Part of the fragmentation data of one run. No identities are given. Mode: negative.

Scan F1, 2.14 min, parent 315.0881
mz:41.9961 int:33; mz:59.0171 int:67; mz:74.0208 int:67; mz:91.0180 int:33; mz:113.0347 int:33; mz:134.0434 int:33;
mz:223.0165 int:33; mz:237.1935 int:33; mz:255.2347 int:100; mz:269.1812 int:33; mz:271.0656 int:33

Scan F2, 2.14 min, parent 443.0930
mz:61.9875 int:16; mz:74.0063 int:40; mz:78.9591 int:8; mz:87.0107 int:24; mz:121.0261 int:16; mz:147.0262 int:8;
mz:165.0537 int:8; mz:171.0573 int:16; mz:192.0491 int:100; mz:253.1379 int:16; mz:255.1135 int:8; mz:277.0157 int:8;
mz:289.0833 int:8; mz:307.2740 int:16; mz:351.2654 int:40; mz:397.0220 int:90; mz:398.0138 int:16; mz:398.0362 int:16

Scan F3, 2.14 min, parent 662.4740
mz:59.0106 int:4; mz:61.9875 int:4; mz:141.0132 int:4; mz:171.0996 int:4; mz:192.0432 int:4; mz:199.1371 int:11;
mz:227.1992 int:100; mz:228.1936 int:7; mz:230.0440 int:4; mz:253.2139 int:4; mz:255.2145 int:4; mz:255.2280 int:4;
mz:256.2234 int:4; mz:281.2460 int:4; mz:283.2573 int:4; mz:365.2865 int:4; mz:452.2629 int:7; mz:662.4681 int:95

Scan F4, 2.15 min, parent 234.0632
mz:41.0158 int:33; mz:41.9971 int:33; mz:65.0150 int:33; mz:71.9871 int:33; mz:74.0015 int:67; mz:74.0063 int:33;
mz:95.0129 int:33; mz:118.0336 int:33; mz:162.0385 int:33; mz:164.0480 int:67; mz:164.0624 int:33; mz:191.0457 int:100;
mz:206.0570 int:33

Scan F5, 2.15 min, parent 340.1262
mz:74.0015 int:13; mz:74.0111 int:13; mz:74.0269 int:100; mz:80.9582 int:13; mz:148.0657 int:26; mz:192.0531 int:26;
mz:296.2927 int:26

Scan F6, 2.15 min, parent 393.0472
mz:59.0052 int:20; mz:59.0106 int:40; mz:61.9853 int:20; mz:74.0087 int:40; mz:74.0257 int:40; mz:76.0032 int:20;
mz:115.0379 int:20; mz:140.0838 int:20; mz:175.0296 int:20; mz:190.0681 int:20; mz:192.0511 int:100; mz:194.0386 int:20;
mz:251.9947 int:20; mz:315.1967 int:20

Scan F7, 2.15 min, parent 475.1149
mz:61.9897 int:31; mz:87.0081 int:46; mz:114.0349 int:31; mz:152.9857 int:15; mz:169.0949 int:46; mz:169.1058 int:31;
mz:174.0476 int:15; mz:192.0063 int:15; mz:192.0492 int:15; mz:193.0514 int:15; mz:224.0313 int:15; mz:255.1159 int:15;
mz:281.2462 int:31; mz:282.2509 int:61; mz:282.2627 int:15; mz:287.1396 int:100; mz:287.1491 int:31; mz:325.0845 int:15

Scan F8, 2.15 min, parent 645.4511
mz:78.9592 int:48; mz:152.9926 int:32; mz:153.0048 int:32; mz:169.0967 int:16; mz:227.1929 int:16; mz:253.2096 int:16;
mz:253.2252 int:16; mz:255.2192 int:32; mz:255.2371 int:64; mz:287.1420 int:16; mz:381.1991 int:16; mz:389.1910 int:32;
mz:391.2256 int:48; mz:409.2180 int:16; mz:417.2271 int:16; mz:475.2557 int:16; mz:475.2772 int:16; mz:645.4581 int:100

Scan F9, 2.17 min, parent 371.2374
mz:74.0268 int:50; mz:208.2046 int:50; mz:224.2395 int:50; mz:293.2649 int:100

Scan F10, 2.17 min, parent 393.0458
mz:59.0160 int:67; mz:61.9886 int:33; mz:74.0039 int:33; mz:74.0123 int:67; mz:76.0044 int:33; mz:87.0081 int:67;
mz:134.0565 int:33; mz:192.0472 int:100; mz:192.0589 int:67; mz:194.0405 int:33; mz:293.2601 int:67

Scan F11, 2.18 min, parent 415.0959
mz:59.0084 int:7; mz:74.0051 int:58; mz:113.0735 int:7; mz:192.0511 int:100; mz:255.2348 int:14; mz:377.2342 int:7;
mz:409.2691 int:44

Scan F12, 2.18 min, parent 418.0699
mz:61.9886 int:19; mz:74.0099 int:36; mz:121.0292 int:3; mz:171.0537 int:3; mz:180.0678 int:8; mz:192.0472 int:100;
mz:193.0513 int:3; mz:255.1159 int:3; mz:277.0275 int:6; mz:282.2556 int:3; mz:289.0977 int:5; mz:409.2606 int:3;
mz:409.2776 int:3

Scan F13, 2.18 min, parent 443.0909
mz:61.9875 int:10; mz:73.9990 int:20; mz:87.0068 int:10; mz:147.0467 int:10; mz:174.0531 int:10; mz:180.0659 int:10;
mz:192.0472 int:100; mz:193.0494 int:10; mz:225.1431 int:10; mz:253.1335 int:20; mz:267.1678 int:10; mz:282.2485 int:10;
mz:289.0905 int:10; mz:307.2766 int:10; mz:351.2629 int:31; mz:382.1187 int:10; mz:397.0250 int:41; mz:398.0111 int:10

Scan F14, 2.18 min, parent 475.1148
mz:78.9579 int:20; mz:87.0054 int:40; mz:114.0348 int:40; mz:142.9740 int:20; mz:167.0128 int:20; mz:169.0966 int:40;
mz:192.0491 int:40; mz:250.0533 int:40; mz:255.1114 int:40; mz:268.0229 int:20; mz:281.2508 int:40; mz:282.2556 int:40;
mz:287.1419 int:100; mz:291.0889 int:20; mz:305.1006 int:20; mz:354.1049 int:20; mz:365.1148 int:20; mz:397.0082 int:20

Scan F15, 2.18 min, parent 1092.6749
mz:114.0318 int:6; mz:146.9666 int:6; mz:192.0491 int:24; mz:193.0455 int:6; mz:287.1300 int:6; mz:289.0858 int:6;
mz:332.0632 int:6; mz:333.0805 int:18; mz:1092.6611 int:100

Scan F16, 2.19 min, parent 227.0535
mz:42.0016 int:50; mz:59.0128 int:50; mz:68.9966 int:50; mz:69.0374 int:100; mz:121.0230 int:50

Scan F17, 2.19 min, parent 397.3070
mz:59.0117 int:33; mz:61.9875 int:33; mz:73.0436 int:33; mz:74.0075 int:67; mz:130.0858 int:67; mz:143.1168 int:100;
mz:171.0666 int:33; mz:237.1979 int:33; mz:266.2155 int:67; mz:351.2577 int:33; mz:353.3121 int:33

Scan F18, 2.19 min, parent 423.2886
mz:59.0138 int:40; mz:61.9831 int:20; mz:75.0057 int:20; mz:90.9403 int:60; mz:114.0378 int:40; mz:115.0409 int:60;
mz:149.0590 int:20; mz:157.0725 int:20; mz:158.0302 int:40; mz:167.0110 int:20; mz:169.0966 int:80; mz:171.1033 int:40;
mz:171.9941 int:20; mz:174.0605 int:20; mz:255.2348 int:80; mz:287.1443 int:100; mz:351.2682 int:40; mz:423.2934 int:80

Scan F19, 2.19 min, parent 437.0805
mz:61.9853 int:33; mz:78.9592 int:100; mz:110.9840 int:100; mz:152.9978 int:67; mz:174.0568 int:67; mz:192.0550 int:33;
mz:196.0224 int:33; mz:196.0362 int:33; mz:197.0349 int:33; mz:215.9742 int:33; mz:239.2343 int:33; mz:240.2416 int:33;
mz:283.0919 int:33; mz:287.1324 int:67; mz:321.0410 int:33; mz:369.1587 int:33; mz:376.2251 int:33; mz:405.2821 int:67

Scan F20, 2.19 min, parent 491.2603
mz:59.0128 int:25; mz:61.9886 int:25; mz:129.0541 int:25; mz:143.9096 int:25; mz:152.9908 int:25; mz:192.0472 int:25;
mz:281.2437 int:25; mz:282.2556 int:25; mz:287.1443 int:50; mz:409.2037 int:25; mz:409.2606 int:50; mz:437.3013 int:100

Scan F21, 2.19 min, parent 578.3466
mz:115.0439 int:100; mz:171.1015 int:50; mz:192.0433 int:50; mz:279.2279 int:100; mz:473.0007 int:50; mz:504.2874 int:50;
mz:504.3222 int:100; mz:578.3475 int:50

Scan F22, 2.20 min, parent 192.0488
mz:71.9906 int:38; mz:74.0051 int:100; mz:91.0556 int:4; mz:106.0254 int:3; mz:114.0003 int:3; mz:117.0343 int:3;
mz:134.0207 int:14; mz:146.0278 int:3; mz:177.0299 int:4

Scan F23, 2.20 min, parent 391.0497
mz:59.0117 int:6; mz:74.0051 int:28; mz:87.0068 int:3; mz:171.0556 int:5; mz:192.0491 int:100; mz:250.0134 int:3;
mz:255.2303 int:6

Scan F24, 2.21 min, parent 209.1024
mz:78.9579 int:100; mz:78.9617 int:50; mz:88.0400 int:50; mz:105.9574 int:50; mz:121.0339 int:50

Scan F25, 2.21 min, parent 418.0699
mz:59.0128 int:5; mz:61.9875 int:31; mz:71.9942 int:3; mz:74.0063 int:32; mz:158.0620 int:3; mz:171.0611 int:6;
mz:180.0640 int:5; mz:192.0511 int:100; mz:193.0494 int:3; mz:255.1136 int:5; mz:256.1156 int:3; mz:277.0251 int:5;
mz:289.0977 int:5

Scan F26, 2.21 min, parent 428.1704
mz:59.0160 int:5; mz:61.9875 int:100; mz:74.0063 int:3; mz:149.0590 int:5; mz:169.0948 int:8; mz:171.0629 int:3;
mz:174.0512 int:3; mz:192.0453 int:11; mz:277.0228 int:5; mz:289.0929 int:3; mz:293.2962 int:3; mz:350.3260 int:5;
mz:358.0982 int:3; mz:394.3055 int:5

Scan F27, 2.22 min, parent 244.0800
mz:61.9897 int:100; mz:99.0418 int:100; mz:162.0135 int:100

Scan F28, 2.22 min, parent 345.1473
mz:41.9971 int:10; mz:59.0138 int:31; mz:74.0208 int:21; mz:87.0540 int:10; mz:111.0551 int:21; mz:111.0832 int:21;
mz:138.1282 int:10; mz:140.0239 int:10; mz:141.0150 int:10; mz:148.0725 int:10; mz:165.0538 int:21; mz:166.1188 int:10;
mz:178.1178 int:21; mz:223.1426 int:10; mz:235.1443 int:100; mz:265.1391 int:10; mz:267.1656 int:21; mz:299.1657 int:21

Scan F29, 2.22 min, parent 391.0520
mz:59.0160 int:24; mz:61.9864 int:12; mz:74.0075 int:37; mz:74.0208 int:6; mz:87.0028 int:6; mz:96.9594 int:6;
mz:152.9978 int:6; mz:171.0574 int:18; mz:192.0453 int:100; mz:223.1426 int:6; mz:252.0973 int:6; mz:255.1204 int:12;
mz:255.2214 int:6; mz:255.2438 int:18; mz:289.0977 int:12

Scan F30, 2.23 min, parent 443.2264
mz:61.9886 int:8; mz:61.9953 int:4; mz:71.9978 int:8; mz:74.0051 int:35; mz:87.0094 int:13; mz:98.0222 int:4;
mz:129.0478 int:4; mz:149.0556 int:4; mz:171.0592 int:8; mz:180.0169 int:4; mz:192.0453 int:100; mz:193.0494 int:8;
mz:253.1380 int:8; mz:255.2326 int:8; mz:307.2545 int:4; mz:307.2840 int:4; mz:397.0250 int:21; mz:398.0224 int:8

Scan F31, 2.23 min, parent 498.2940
mz:61.9864 int:11; mz:121.0261 int:5; mz:169.0985 int:5; mz:174.0531 int:5; mz:177.0842 int:5; mz:192.0375 int:11;
mz:192.0492 int:11; mz:253.1313 int:5; mz:281.2485 int:11; mz:301.2229 int:11; mz:305.2308 int:5; mz:307.2816 int:5;
mz:335.3051 int:5; mz:379.3057 int:11; mz:454.3183 int:5; mz:461.2118 int:5; mz:498.2912 int:100

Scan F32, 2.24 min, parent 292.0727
mz:46.9956 int:11; mz:59.0149 int:11; mz:61.9853 int:22; mz:61.9919 int:44; mz:63.9667 int:22; mz:74.0220 int:11;
mz:75.9996 int:11; mz:80.9620 int:11; mz:85.0272 int:11; mz:87.0068 int:11; mz:89.0223 int:11; mz:96.0112 int:22;
mz:99.0250 int:11; mz:109.0327 int:11; mz:124.0546 int:100; mz:135.0312 int:44; mz:160.0681 int:22; mz:178.0372 int:33

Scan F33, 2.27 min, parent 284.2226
mz:74.0281 int:100

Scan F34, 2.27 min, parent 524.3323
mz:74.0256 int:40; mz:78.9579 int:40; mz:196.0342 int:20; mz:214.0519 int:40; mz:283.2408 int:100; mz:327.2288 int:100;
mz:450.2840 int:20

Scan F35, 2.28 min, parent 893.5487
mz:59.0149 int:5; mz:61.9886 int:11; mz:61.9986 int:5; mz:281.2508 int:2; mz:283.2550 int:2; mz:327.2211 int:2;
mz:327.2440 int:2; mz:328.2412 int:7; mz:744.5530 int:2; mz:746.4905 int:2; mz:772.5005 int:5; mz:816.5472 int:7;
mz:817.5554 int:5; mz:817.5955 int:5; mz:818.5601 int:41; mz:819.5735 int:100; mz:820.5794 int:11; mz:893.5468 int:28

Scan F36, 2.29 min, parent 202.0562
mz:41.0050 int:50; mz:58.0324 int:50; mz:59.0192 int:50; mz:61.9853 int:50; mz:84.0467 int:50; mz:99.9275 int:100;
mz:116.9294 int:50

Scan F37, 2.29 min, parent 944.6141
mz:141.0150 int:17; mz:159.0280 int:17; mz:159.1007 int:17; mz:179.0379 int:33; mz:180.0169 int:33; mz:747.4968 int:17;
mz:764.5463 int:17; mz:794.5732 int:33; mz:844.5934 int:100; mz:844.6384 int:33; mz:870.5740 int:33; mz:870.6279 int:33;
mz:918.5173 int:50; mz:918.5471 int:33; mz:918.5812 int:33; mz:918.6110 int:50; mz:919.5737 int:33; mz:944.6133 int:50

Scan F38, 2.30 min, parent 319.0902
mz:59.0160 int:25; mz:61.9897 int:100; mz:112.0182 int:25

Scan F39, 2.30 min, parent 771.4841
mz:229.2030 int:5; mz:255.2416 int:5; mz:279.2326 int:5; mz:280.2196 int:5; mz:281.2438 int:100; mz:282.2462 int:48;
mz:283.2385 int:12; mz:303.2333 int:5; mz:305.2406 int:5; mz:307.2643 int:7; mz:327.2339 int:65; mz:462.2867 int:9;
mz:506.3374 int:7; mz:507.3213 int:7; mz:698.5115 int:7; mz:750.5309 int:35; mz:751.5475 int:7; mz:754.5629 int:64

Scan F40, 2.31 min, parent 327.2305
mz:59.0138 int:100; mz:59.0203 int:33

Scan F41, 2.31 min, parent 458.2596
mz:152.9943 int:100; mz:196.0381 int:100

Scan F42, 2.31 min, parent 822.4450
mz:61.9853 int:18; mz:255.2348 int:9; mz:281.2508 int:13; mz:283.2290 int:9; mz:303.2332 int:9; mz:305.2454 int:9;
mz:327.2236 int:13; mz:329.2424 int:13; mz:730.5558 int:79; mz:748.5227 int:100; mz:754.5782 int:13; mz:770.5841 int:38;
mz:772.5746 int:22; mz:804.4622 int:32; mz:804.5538 int:59; mz:804.5858 int:72; mz:805.5705 int:13; mz:822.4561 int:13

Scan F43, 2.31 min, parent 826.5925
mz:61.9897 int:3; mz:279.2279 int:3; mz:301.2155 int:3; mz:303.2284 int:12; mz:305.2258 int:3; mz:305.2503 int:6;
mz:748.5304 int:4; mz:750.5385 int:50; mz:751.5397 int:4; mz:752.5532 int:100; mz:753.5827 int:6; mz:767.5291 int:4;
mz:774.5209 int:5; mz:776.5674 int:8; mz:822.5528 int:4; mz:824.4964 int:4; mz:824.5488 int:4; mz:824.6174 int:6

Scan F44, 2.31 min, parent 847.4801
mz:61.9875 int:46; mz:87.0081 int:8; mz:281.2461 int:8; mz:303.2210 int:8; mz:746.4943 int:10; mz:750.5385 int:28;
mz:752.5609 int:79; mz:752.6148 int:8; mz:753.5634 int:10; mz:770.5646 int:8; mz:772.5629 int:10; mz:773.5787 int:100;
mz:774.5326 int:15; mz:776.5400 int:10; mz:776.5753 int:8; mz:797.5822 int:8; mz:826.5877 int:8; mz:826.6160 int:15

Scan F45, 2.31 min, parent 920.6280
mz:129.0493 int:4; mz:281.2367 int:4; mz:283.2361 int:4; mz:283.2526 int:4; mz:327.2058 int:4; mz:778.5696 int:31;
mz:778.6010 int:12; mz:816.5591 int:100; mz:817.5593 int:12; mz:846.6077 int:21; mz:846.6322 int:8; mz:847.5646 int:8;
mz:847.6096 int:8; mz:852.6243 int:12; mz:890.5083 int:8; mz:890.5628 int:20; mz:890.5838 int:12; mz:891.5653 int:8

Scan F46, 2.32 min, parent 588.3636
mz:124.0467 int:100

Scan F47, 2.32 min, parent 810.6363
mz:281.2484 int:10; mz:303.2284 int:7; mz:327.2236 int:7; mz:329.2602 int:10; mz:355.2587 int:7; mz:722.4849 int:10;
mz:722.5189 int:10; mz:729.5345 int:7; mz:730.5520 int:100; mz:731.5626 int:7; mz:736.5193 int:7; mz:744.5453 int:7;
mz:746.5020 int:7; mz:752.5609 int:7; mz:754.5898 int:10; mz:804.4781 int:22; mz:804.5858 int:90; mz:805.4628 int:10

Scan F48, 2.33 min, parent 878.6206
mz:87.0068 int:6; mz:327.2363 int:6; mz:329.2500 int:9; mz:776.5400 int:6; mz:776.5557 int:6; mz:794.5811 int:17;
mz:795.5953 int:6; mz:796.5944 int:58; mz:797.5703 int:9; mz:797.6060 int:6; mz:804.5937 int:100; mz:805.5944 int:12;
mz:868.5932 int:6; mz:868.6429 int:12; mz:870.5117 int:6; mz:870.6111 int:18; mz:870.6360 int:12; mz:871.5816 int:9

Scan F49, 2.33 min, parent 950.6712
mz:116.9309 int:5; mz:141.0183 int:25; mz:165.0537 int:20; mz:180.0188 int:10; mz:747.5120 int:15; mz:747.5389 int:10;
mz:794.5652 int:10; mz:796.5468 int:10; mz:796.5706 int:10; mz:804.5897 int:20; mz:817.5432 int:10; mz:818.5841 int:100;
mz:819.5492 int:10; mz:819.5814 int:10; mz:878.5855 int:10; mz:892.5222 int:10; mz:892.5473 int:15; mz:892.6061 int:25

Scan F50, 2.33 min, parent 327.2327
mz:59.0160 int:100

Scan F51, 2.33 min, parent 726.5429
mz:251.1989 int:1; mz:253.2139 int:21; mz:255.2168 int:1; mz:265.2512 int:1; mz:277.2146 int:3; mz:278.2262 int:1;
mz:279.2325 int:16; mz:281.2531 int:31; mz:282.2532 int:4; mz:291.2279 int:1; mz:305.2282 int:1; mz:305.2430 int:3;
mz:306.2552 int:3; mz:307.2618 int:7; mz:401.2442 int:1; mz:444.2870 int:4; mz:462.2866 int:4; mz:726.5355 int:100

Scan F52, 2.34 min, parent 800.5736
mz:253.2117 int:3; mz:279.2325 int:3; mz:282.2437 int:3; mz:283.2408 int:4; mz:327.2312 int:19; mz:328.2411 int:3;
mz:329.2475 int:8; mz:355.2560 int:5; mz:462.2957 int:3; mz:464.3069 int:3; mz:700.5330 int:16; mz:726.5355 int:28;
mz:772.5200 int:12; mz:774.5404 int:100; mz:775.5497 int:8; mz:800.5652 int:17

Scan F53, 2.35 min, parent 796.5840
mz:255.2281 int:3; mz:279.2302 int:5; mz:281.2414 int:23; mz:283.2621 int:3; mz:305.2503 int:9; mz:307.2667 int:7;
mz:309.2725 int:3; mz:714.4926 int:3; mz:744.5721 int:23; mz:745.5540 int:5; mz:746.5135 int:27; mz:764.5228 int:34;
mz:765.5022 int:5; mz:765.5178 int:5; mz:784.5917 int:27; mz:785.5405 int:5; mz:785.5799 int:5; mz:796.5825 int:100

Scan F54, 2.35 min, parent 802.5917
mz:253.2095 int:2; mz:281.2461 int:11; mz:327.2363 int:2; mz:464.3221 int:2; mz:728.5519 int:100; mz:729.5687 int:10;
mz:752.5493 int:2; mz:752.5840 int:3; mz:796.5825 int:4; mz:798.5190 int:2; mz:798.5984 int:20; mz:799.5914 int:3

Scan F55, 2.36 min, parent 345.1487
mz:74.0268 int:100; mz:123.0876 int:50; mz:125.0739 int:25; mz:151.1161 int:25; mz:160.1125 int:25; mz:207.1435 int:25;
mz:235.1485 int:75

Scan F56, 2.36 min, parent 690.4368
mz:125.0943 int:14; mz:168.0439 int:5; mz:169.0747 int:5; mz:197.0566 int:5; mz:201.1149 int:14; mz:201.1289 int:5;
mz:227.2013 int:23; mz:253.2162 int:14; mz:255.2280 int:19; mz:255.2437 int:9; mz:281.2531 int:23; mz:327.2363 int:5;
mz:452.2778 int:5; mz:506.3025 int:5; mz:631.3315 int:5; mz:631.3527 int:9; mz:690.4278 int:100

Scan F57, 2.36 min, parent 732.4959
mz:253.2184 int:41; mz:254.2121 int:4; mz:255.2348 int:9; mz:256.2347 int:4; mz:281.2531 int:37; mz:282.2508 int:6;
mz:283.2408 int:6; mz:283.2479 int:6; mz:327.2312 int:17; mz:422.2532 int:6; mz:451.2385 int:9; mz:464.3160 int:7;
mz:690.5016 int:6; mz:700.5181 int:100; mz:701.5040 int:7; mz:715.4919 int:6; mz:715.5182 int:6; mz:732.4901 int:46

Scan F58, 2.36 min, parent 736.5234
mz:253.2162 int:5; mz:255.2303 int:5; mz:269.2434 int:5; mz:281.2437 int:7; mz:291.2375 int:7; mz:301.2130 int:9;
mz:303.2307 int:57; mz:317.2430 int:5; mz:327.2312 int:7; mz:450.3047 int:9; mz:662.4321 int:5; mz:662.4755 int:7;
mz:700.5255 int:13; mz:732.4559 int:7; mz:732.5244 int:14; mz:732.5585 int:9; mz:733.4944 int:5; mz:736.5153 int:100

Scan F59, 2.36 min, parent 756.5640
mz:253.2139 int:2; mz:255.2280 int:2; mz:267.2298 int:24; mz:281.2484 int:63; mz:282.2508 int:4; mz:293.2384 int:2;
mz:295.2655 int:2; mz:301.2203 int:2; mz:303.2307 int:16; mz:307.2617 int:2; mz:309.2798 int:2; mz:317.2380 int:2;
mz:450.2809 int:2; mz:474.2910 int:2; mz:492.3087 int:2; mz:732.5358 int:4; mz:736.5077 int:22; mz:756.5556 int:100

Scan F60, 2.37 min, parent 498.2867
mz:498.2973 int:100; mz:498.3224 int:60

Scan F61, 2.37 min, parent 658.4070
mz:195.1008 int:100; mz:279.2255 int:25; mz:498.2628 int:25; mz:498.2816 int:50

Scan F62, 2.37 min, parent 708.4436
mz:171.1088 int:26; mz:201.1010 int:13; mz:201.1229 int:39; mz:255.2190 int:13; mz:255.2437 int:26; mz:303.2283 int:72;
mz:304.2397 int:13; mz:480.2956 int:13; mz:605.3268 int:13; mz:605.3544 int:13; mz:634.3608 int:13; mz:634.3821 int:39;
mz:634.4068 int:100; mz:634.4422 int:26; mz:658.3806 int:13; mz:664.4117 int:73; mz:664.4480 int:39

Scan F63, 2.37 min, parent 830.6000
mz:59.0181 int:3; mz:61.9864 int:2; mz:253.2162 int:2; mz:267.2298 int:5; mz:281.2484 int:11; mz:722.4847 int:3;
mz:722.5225 int:5; mz:740.5210 int:28; mz:741.5040 int:3; mz:741.5231 int:3; mz:748.5341 int:7; mz:756.5595 int:100;
mz:757.5569 int:9; mz:770.5723 int:11; mz:771.5009 int:3; mz:814.5165 int:3; mz:814.5687 int:4; mz:830.5919 int:23

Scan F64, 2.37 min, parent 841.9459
mz:59.0127 int:3; mz:253.2139 int:3; mz:267.2321 int:3; mz:279.2278 int:5; mz:281.2413 int:5; mz:303.2307 int:3;
mz:303.2454 int:4; mz:740.5401 int:5; mz:748.5341 int:8; mz:756.5556 int:80; mz:757.5724 int:5; mz:766.5288 int:4;
mz:767.5328 int:17; mz:768.5453 int:100; mz:770.5488 int:7; mz:830.5554 int:5; mz:830.5919 int:7; mz:830.6161 int:8

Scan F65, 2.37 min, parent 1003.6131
mz:281.2460 int:5; mz:770.5645 int:100; mz:771.5711 int:7; mz:785.5364 int:3; mz:844.6013 int:14

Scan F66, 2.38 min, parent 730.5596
mz:241.2162 int:5; mz:253.2230 int:5; mz:255.2326 int:18; mz:267.2345 int:12; mz:268.2415 int:1; mz:269.2505 int:1;
mz:279.2326 int:1; mz:281.2509 int:37; mz:282.2533 int:5; mz:283.2551 int:1; mz:307.2545 int:1; mz:462.3019 int:2;
mz:466.3228 int:2; mz:700.4923 int:2; mz:700.5295 int:2; mz:726.5509 int:33; mz:727.5398 int:3; mz:730.5636 int:100

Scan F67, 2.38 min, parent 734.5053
mz:241.2096 int:3; mz:253.2185 int:5; mz:254.2212 int:3; mz:255.2304 int:13; mz:256.2461 int:3; mz:267.2299 int:10;
mz:269.2528 int:3; mz:281.2438 int:24; mz:282.2509 int:5; mz:301.2205 int:6; mz:329.2450 int:4; mz:660.4484 int:6;
mz:700.5258 int:4; mz:726.5320 int:22; mz:730.5788 int:100; mz:731.5286 int:12; mz:731.5666 int:11; mz:734.5150 int:34

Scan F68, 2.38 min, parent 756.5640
mz:267.2322 int:6; mz:281.2509 int:13; mz:303.2211 int:8; mz:327.2263 int:3; mz:328.2260 int:3; mz:329.2450 int:21;
mz:418.2638 int:2; mz:674.5118 int:2; mz:748.5229 int:100; mz:749.5305 int:10; mz:756.5560 int:34

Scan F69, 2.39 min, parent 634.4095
mz:171.1015 int:100; mz:172.0992 int:9; mz:177.0374 int:9; mz:255.2349 int:69; mz:255.3224 int:9; mz:256.2258 int:9;
mz:282.2580 int:9; mz:283.2598 int:28; mz:283.2764 int:9; mz:396.1911 int:9; mz:480.3081 int:19; mz:634.4000 int:93

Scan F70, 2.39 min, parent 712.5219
mz:78.9567 int:4; mz:169.0821 int:4; mz:180.0188 int:4; mz:201.1130 int:12; mz:251.1968 int:8; mz:253.2118 int:16;
mz:253.2252 int:12; mz:255.2281 int:12; mz:267.2276 int:20; mz:277.2123 int:8; mz:279.2232 int:12; mz:281.2532 int:12;
mz:293.2385 int:8; mz:293.2602 int:8; mz:634.4000 int:8; mz:664.4156 int:50; mz:665.4266 int:8; mz:712.5148 int:100

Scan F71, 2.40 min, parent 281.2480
mz:135.0343 int:100

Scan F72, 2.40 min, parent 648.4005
mz:125.1021 int:33; mz:185.1163 int:67; mz:187.0964 int:67; mz:242.0460 int:33; mz:255.2235 int:33; mz:303.2233 int:100;
mz:303.2404 int:67; mz:331.2672 int:33; mz:366.1356 int:33

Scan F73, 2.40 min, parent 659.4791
mz:78.9591 int:50; mz:152.9873 int:25; mz:171.0959 int:25; mz:241.2051 int:25; mz:253.2206 int:75; mz:254.2278 int:25;
mz:255.2325 int:50; mz:283.2643 int:25; mz:377.2312 int:25; mz:403.2082 int:25; mz:403.2449 int:50; mz:417.2440 int:25;
mz:421.2691 int:25; mz:423.2325 int:25; mz:648.3453 int:25; mz:648.3704 int:100; mz:648.4133 int:50; mz:648.4420 int:25

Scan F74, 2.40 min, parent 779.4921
mz:61.9919 int:4; mz:253.2094 int:2; mz:255.2369 int:5; mz:281.2436 int:3; mz:283.2430 int:8; mz:301.2130 int:6;
mz:303.2307 int:4; mz:327.2362 int:31; mz:328.2359 int:2; mz:329.2422 int:2; mz:452.2927 int:3; mz:688.4943 int:15;
mz:704.5476 int:2; mz:705.5289 int:7; mz:730.5365 int:2; mz:762.5074 int:100; mz:763.5049 int:17

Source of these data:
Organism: Homo sapiens
MS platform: ABI Sciex 6600 TripleTOF
Strain: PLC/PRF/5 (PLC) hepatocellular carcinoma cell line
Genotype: wild type
Material: Cultured cells
This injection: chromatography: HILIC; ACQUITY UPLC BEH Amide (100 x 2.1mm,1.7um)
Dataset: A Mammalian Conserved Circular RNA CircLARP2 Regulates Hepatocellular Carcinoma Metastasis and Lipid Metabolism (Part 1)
